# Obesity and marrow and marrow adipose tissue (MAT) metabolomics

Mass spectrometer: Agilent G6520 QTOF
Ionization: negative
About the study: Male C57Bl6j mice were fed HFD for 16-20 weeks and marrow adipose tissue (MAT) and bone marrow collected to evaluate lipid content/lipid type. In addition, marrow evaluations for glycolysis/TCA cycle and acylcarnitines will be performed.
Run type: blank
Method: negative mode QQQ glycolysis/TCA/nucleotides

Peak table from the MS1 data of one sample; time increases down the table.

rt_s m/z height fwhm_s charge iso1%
98 443.2 4.4e2 5 - -
98 464.3 4.3e2 17 - -
98 678.3 4.0e2 11 - -
98 332.1 3.9e2 8 - -
98 209.1 3.5e2 6 - -
98 572.3 3.1e2 14 - -
98 705.3 2.7e2 19 - -
99 407.3 5.7e2 11 - -
99 318.1 5.7e2 11 - -
99 391.2 4.8e2 24 - -
99 422.1 4.8e2 7 - -
99 477.2 4.4e2 32 - -
99 450.1 3.9e2 8 - -
99 638.3 3.9e2 13 - -
99 369.0 3.8e2 12 - -
99 498.2 3.4e2 8 - -
99 560.3 3.3e2 5 - -
99 424.1 3.0e2 10 - -
100 528.3 5.5e2 22 - -
100 431.2 5.3e2 11 - -
100 199.0 4.9e2 13 - -
100 290.1 3.8e2 10 - -
100 235.9 3.5e2 11 - -
100 465.2 3.2e2 5 - -
101 357.0 5.4e2 18 - -
101 500.3 5.3e2 21 - -
101 337.9 4.6e2 15 - -
101 420.2 4.1e2 7 - -
101 607.3 3.8e2 11 - -
101 291.1 3.7e2 9 - -
101 680.3 3.4e2 8 - -
101 285.1 3.3e2 13 - -
101 755.4 3.2e2 10 - -
102 567.3 5.6e2 25 - -
102 458.2 5.5e2 20 - -
102 132.9 5.3e2 19 - -
102 225.0 5.3e2 8 - -
102 639.3 4.8e2 23 - -
102 553.3 4.7e2 35 - -
102 681.3 4.5e2 21 - -
102 591.3 4.5e2 19 - -
102 565.3 4.5e2 32 - -
102 512.3 4.0e2 20 - -
102 425.1 3.8e2 8 - -
102 698.3 3.3e2 13 - -
102 306.1 3.2e2 10 - -
102 135.9 3.1e2 12 - -
102 437.2 3.0e2 24 - -
102 562.3 3.0e2 15 - -
102 713.3 3.0e2 10 - -
102 479.2 2.9e2 6 - -
103 130.1 4.8e2 5 - -
103 468.2 4.7e2 19 - -
103 314.1 4.6e2 18 - -
103 475.3 4.5e2 23 - -
103 314.9 3.8e2 25 - -
103 509.2 3.8e2 14 - -
103 112.1 3.4e2 9 - -
103 551.3 3.3e2 8 - -
103 520.3 3.1e2 10 - -
104 460.2 5.4e2 20 - -
104 605.3 4.6e2 16 - -
104 335.9 4.3e2 12 - -
104 672.3 3.4e2 8 - -
105 358.2 5.0e2 12 - -
105 677.3 4.7e2 20 - -
105 353.0 4.7e2 43 - -
105 425.2 4.6e2 8 - -
105 707.3 3.3e2 12 - -
105 592.3 3.1e2 11 - -
106 251.0 5.5e2 20 - -
106 525.2 5.4e2 33 - -
106 375.2 4.7e2 17 - -
106 679.3 4.6e2 17 - -
106 655.3 4.5e2 23 - -
106 518.3 4.4e2 17 - -
106 687.3 4.0e2 13 - -
107 546.3 5.3e2 14 - -
107 532.3 4.7e2 7 - -
107 659.3 4.6e2 33 - -
107 729.4 4.3e2 16 - -
107 533.3 3.9e2 19 - -
107 593.3 3.6e2 17 - -
108 669.3 4.3e2 14 - -
108 535.3 4.3e2 9 - -
108 359.2 3.7e2 6 - -
108 558.3 3.6e2 18 - -
108 731.3 3.6e2 16 - -
108 556.3 3.4e2 16 - -
108 647.3 3.3e2 18 - -
108 381.1 3.2e2 9 - -
108 451.2 3.1e2 19 - -
109 491.3 5.7e2 20 - -
109 187.0 5.4e2 15 - -
109 411.2 5.2e2 33 - -
109 657.3 4.5e2 32 - -
109 715.3 4.3e2 13 - -
109 701.3 4.2e2 15 - -
109 623.3 3.7e2 15 - -
109 421.2 3.7e2 10 - -
109 649.3 3.1e2 11 - -
110 583.3 5.6e2 29 - -
110 613.3 5.2e2 33 - -
110 495.2 5.0e2 26 - -
110 389.2 4.6e2 8 - -
110 359.1 4.1e2 16 - -
110 607.3 4.0e2 11 - -
110 403.2 4.0e2 29 - -
110 563.3 4.0e2 5 - -
110 507.2 3.9e2 13 - -
110 409.2 3.9e2 34 - -
110 549.3 3.8e2 16 - -
110 595.3 3.5e2 17 - -
110 733.3 2.8e2 6 - -
110 645.3 2.7e2 12 - -
111 511.2 5.7e2 43 - -
111 587.3 5.4e2 28 - -
111 523.2 4.9e2 40 - -
111 453.2 4.6e2 35 - -
111 641.3 4.3e2 17 - -
111 653.3 4.1e2 14 - -
111 416.3 3.5e2 12 - -
111 643.3 3.4e2 11 - -
111 627.3 3.3e2 7 - -
111 405.1 2.9e2 5 - -
112 618.3 3.1e2 10 - -
114 467.2 5.1e2 33 - -
114 130.1 3.8e2 10 - -
115 393.3 5.6e2 8 - -
117 227.2 5.3e2 10 - -
117 269.2 4.4e2 10 - -
117 381.1 4.3e2 30 - -
117 625.3 3.7e2 36 - -
118 277.1 4.2e2 8 - -
119 475.3 4.1e2 10 - -
120 465.2 5.0e2 33 - -
120 493.2 4.4e2 22 - -
121 423.2 4.3e2 34 - -
121 581.3 3.5e2 11 - -
121 715.3 3.5e2 11 - -
121 395.2 3.5e2 23 - -
122 329.1 4.9e2 16 - -
122 331.1 4.8e2 7 - -
122 535.2 3.7e2 9 - -
122 136.9 3.6e2 9 - -
122 345.1 3.2e2 16 - -
123 571.3 5.2e2 43 - -
123 603.3 4.6e2 28 - -
123 687.3 3.2e2 4 - -
124 315.1 4.0e2 38 - -
125 413.2 4.5e2 21 - -
125 693.3 2.8e2 7 - -
127 437.2 3.2e2 10 - -
128 587.3 4.4e2 11 - -
130 169.0 3.0e2 13 - -
133 383.1 4.9e2 29 - -
133 136.9 4.6e2 7 - -
134 369.1 4.5e2 18 - -
134 629.3 4.1e2 14 - -
134 687.3 3.3e2 6 - -
134 341.1 3.2e2 6 - -
134 339.1 2.8e2 6 - -
135 593.3 5.5e2 5 - -
135 263.1 5.2e2 14 - -
135 595.3 5.2e2 25 - -
135 481.2 5.2e2 41 - -
135 403.2 5.2e2 8 - -
135 431.1 5.2e2 20 - -
135 521.2 5.0e2 36 - -
135 537.3 4.9e2 36 - -
135 707.3 4.8e2 12 - -
135 389.1 4.5e2 11 - -
135 547.3 4.4e2 44 - -
135 470.3 4.4e2 8 - -
135 563.3 4.2e2 15 - -
135 479.2 3.5e2 19 - -
135 373.1 3.2e2 19 - -
135 491.2 3.1e2 5 - -
135 583.3 3.1e2 4 - -
136 277.0 4.6e2 5 - -
136 663.3 4.0e2 7 - -
138 116.1 5.4e2 12 - -
141 325.2 5.3e2 11 - -
141 461.3 5.1e2 31 - -
142 336.9 5.7e2 28 - -
143 473.3 5.1e2 7 - -
143 303.2 3.0e2 7 - -
146 325.1 5.2e2 24 - -
149 297.2 3.2e2 8 - -
151 268.9 3.3e2 5 - -
153 471.9 3.6e2 15 - -
154 292.9 5.4e2 20 - -
162 268.9 4.4e2 12 - -
162 194.9 3.7e2 7 - -
162 303.2 3.1e2 14 - -
163 241.2 5.1e2 7 - -
165 287.9 4.9e2 59 - -
166 116.1 5.7e2 34 - -
166 274.0 2.7e2 7 - -
168 277.1 4.5e2 31 - -
177 169.0 5.6e2 21 - -
178 261.1 5.0e2 38 - -
181 134.9 4.3e2 9 - -
181 325.2 3.1e2 19 - -
182 268.9 2.9e2 8 - -
183 297.2 4.4e2 11 - -
183 242.2 3.5e2 15 - -
189 487.3 4.0e2 6 - -
189 585.3 3.2e2 8 - -
189 112.1 3.0e2 10 - -
190 336.9 3.4e2 7 - -
191 261.1 5.2e2 5 - -
191 282.3 4.6e2 14 - -
204 330.9 3.0e2 6 - -
207 956.0 2.4e2 6 - -
211 171.1 3.7e2 14 - -
212 287.0 5.0e2 13 - -
212 134.9 2.5e2 6 - -
213 325.2 3.9e2 11 - -
214 277.1 5.4e2 68 - -
214 311.2 3.5e2 8 - -
215 287.9 4.9e2 24 - -
215 129.0 3.2e2 7 - -
217 956.0 2.5e2 9 - -
220 292.9 4.0e2 22 - -
229 112.1 5.5e2 32 - -
229 325.2 3.8e2 8 - -
229 130.1 3.5e2 13 - -
229 339.0 2.7e2 7 - -
233 171.1 5.3e2 10 - -
233 157.1 4.4e2 9 - -
234 487.3 4.3e2 30 - -
235 194.9 5.3e2 27 - -
235 329.1 3.3e2 11 - -
237 980.0 4.6e2 16 - -
238 311.2 4.0e2 7 - -
245 171.1 4.0e2 4 - -
246 287.9 5.0e2 15 - -
246 311.2 3.0e2 5 - -
246 421.2 2.6e2 7 - -
249 130.1 2.8e2 10 - -
249 154.9 2.8e2 8 - -
250 157.1 3.3e2 9 - -
253 171.1 4.0e2 7 - -
261 345.1 3.0e2 10 - -
262 143.1 3.7e2 5 - -
265 154.9 4.2e2 23 - -
265 274.1 3.6e2 9 - -
265 421.2 2.9e2 8 - -
265 980.0 2.8e2 12 - -
266 336.9 5.6e2 65 - -
267 287.9 4.6e2 16 - -
268 171.1 3.5e2 7 - -
268 303.2 3.2e2 17 - -
268 209.9 3.0e2 14 - -
272 130.1 5.3e2 25 - -
272 176.0 3.0e2 10 - -
274 248.0 4.2e2 7 - -
274 160.8 3.0e2 13 - -
276 194.9 3.7e2 26 - -
276 157.1 3.6e2 7 - -
277 345.1 2.7e2 9 - -
278 366.9 3.8e2 14 - -
284 171.1 4.4e2 15 - -
293 248.0 3.6e2 17 - -
294 345.1 3.7e2 10 - -
298 487.3 3.1e2 6 - -
299 134.9 4.4e2 11 - -
301 289.9 3.7e2 7 - -
303 112.1 5.7e2 27 - -
304 154.9 3.4e2 8 - -
305 194.9 3.9e2 7 - -
307 268.9 3.7e2 9 - -
309 303.2 2.5e2 4 - -
310 171.1 3.7e2 20 - -
311 274.1 3.7e2 10 - -
311 250.0 2.8e2 8 - -
311 585.3 2.5e2 5 - -
312 487.3 3.9e2 12 - -
312 285.3 2.8e2 5 - -
312 265.1 2.5e2 8 - -
312 293.2 2.3e2 10 - -
314 180.0 3.7e2 7 - -
314 980.0 3.4e2 29 - -
316 160.8 4.3e2 4 - -
325 980.0 4.0e2 9 - -
328 130.1 3.7e2 27 - -
329 311.2 4.2e2 77 - -
332 248.0 3.6e2 18 - -
333 396.9 3.2e2 9 - -
334 366.9 3.7e2 30 - -
335 325.2 2.8e2 6 - -
336 171.1 4.1e2 13 - -
336 370.9 2.6e2 7 - -
341 330.9 5.7e2 13 - -
343 410.8 3.7e2 7 - -
344 408.8 3.1e2 7 - -
346 134.9 3.4e2 10 - -
348 130.1 4.8e2 34 - -
349 980.0 4.3e2 25 - -
353 160.8 4.1e2 35 - -
353 277.1 3.9e2 10 - -
354 121.0 3.8e2 6 - -
356 325.2 3.8e2 17 - -
356 396.9 2.8e2 11 - -
357 268.9 3.9e2 12 - -
358 350.9 3.2e2 9 - -
359 129.0 4.6e2 37 - -
360 171.1 4.4e2 8 - -
363 176.0 4.2e2 32 - -
365 329.1 3.7e2 19 - -
366 339.1 3.2e2 11 - -
369 171.1 4.3e2 11 - -
369 421.2 4.2e2 34 - -
371 366.9 4.3e2 27 - -
372 285.1 3.7e2 7 - -
372 370.9 3.3e2 10 - -
373 293.2 3.0e2 11 - -
374 154.9 5.4e2 100 - -
374 339.1 3.4e2 8 - -
375 171.1 3.9e2 8 - -
375 980.0 3.7e2 14 - -
376 311.2 4.5e2 30 - -
386 130.1 4.6e2 20 - -
386 980.0 3.5e2 12 - -
387 332.9 3.8e2 19 - -
388 169.0 4.7e2 7 - -
391 621.3 3.7e2 12 - -
393 329.1 4.6e2 13 - -
394 263.1 3.7e2 16 - -
396 277.1 4.7e2 19 - -
397 585.3 4.6e2 11 - -
397 956.0 3.1e2 28 - -
398 257.9 3.2e2 6 - -
401 311.2 4.1e2 29 - -
401 171.1 3.5e2 13 - -
404 366.9 3.3e2 11 - -
410 280.2 3.6e2 6 - -
412 585.3 3.0e2 12 - -
413 145.1 2.8e2 9 - -
414 134.9 5.3e2 94 - -
417 277.1 5.5e2 38 - -
418 366.9 3.5e2 22 - -
419 311.2 3.0e2 11 - -
420 339.0 3.4e2 7 - -
421 257.2 2.5e2 5 - -
422 112.1 5.2e2 102 - -
422 487.3 4.8e2 30 - -
422 129.0 3.7e2 28 - -
424 169.0 4.4e2 34 - -
426 585.3 3.7e2 17 - -
427 345.1 2.6e2 7 - -
428 209.9 4.5e2 10 - -
428 956.0 2.9e2 9 - -
429 257.9 3.0e2 14 - -
439 339.0 3.3e2 5 - -
440 194.9 5.6e2 16 - -
440 261.1 4.7e2 24 - -
441 980.0 4.9e2 63 - -
441 268.9 4.7e2 19 - -
441 171.1 3.5e2 6 - -
442 162.8 5.0e2 86 - -
443 176.0 3.5e2 9 - -
447 160.8 5.1e2 79 - -
449 311.2 3.7e2 30 - -
449 303.2 3.4e2 20 - -
450 314.9 4.1e2 12 - -
452 285.2 3.0e2 18 - -
454 171.1 4.8e2 10 - -
454 366.9 4.7e2 100 - -
456 250.0 4.1e2 66 - -
457 280.2 2.8e2 10 - -
458 345.1 3.4e2 14 - -
459 339.0 5.0e2 38 - -
460 157.1 4.3e2 13 - -
463 487.3 4.5e2 19 - -
465 154.9 4.8e2 39 - -
466 162.8 4.3e2 36 - -
467 274.0 4.5e2 50 - -
467 303.2 5.0e2 8 - -
467 169.0 3.9e2 8 - -
469 285.2 3.0e2 11 - -
471 194.9 5.4e2 48 - -
474 311.2 4.0e2 12 - -
476 129.0 4.6e2 27 - -
476 329.1 4.3e2 30 - -
476 171.1 4.0e2 6 - -
479 331.1 2.6e2 7 - -
481 257.2 3.4e2 7 - -
482 487.3 4.2e2 36 - -
483 285.2 3.5e2 9 - -
484 268.9 4.4e2 31 - -
485 169.0 3.0e2 7 - -
488 336.9 3.9e2 10 - -
490 345.1 4.5e2 35 - -
491 303.2 3.2e2 18 - -
492 130.1 4.3e2 9 - -
503 209.9 2.6e2 5 - -
512 268.9 4.6e2 18 - -
514 154.9 3.4e2 9 - -
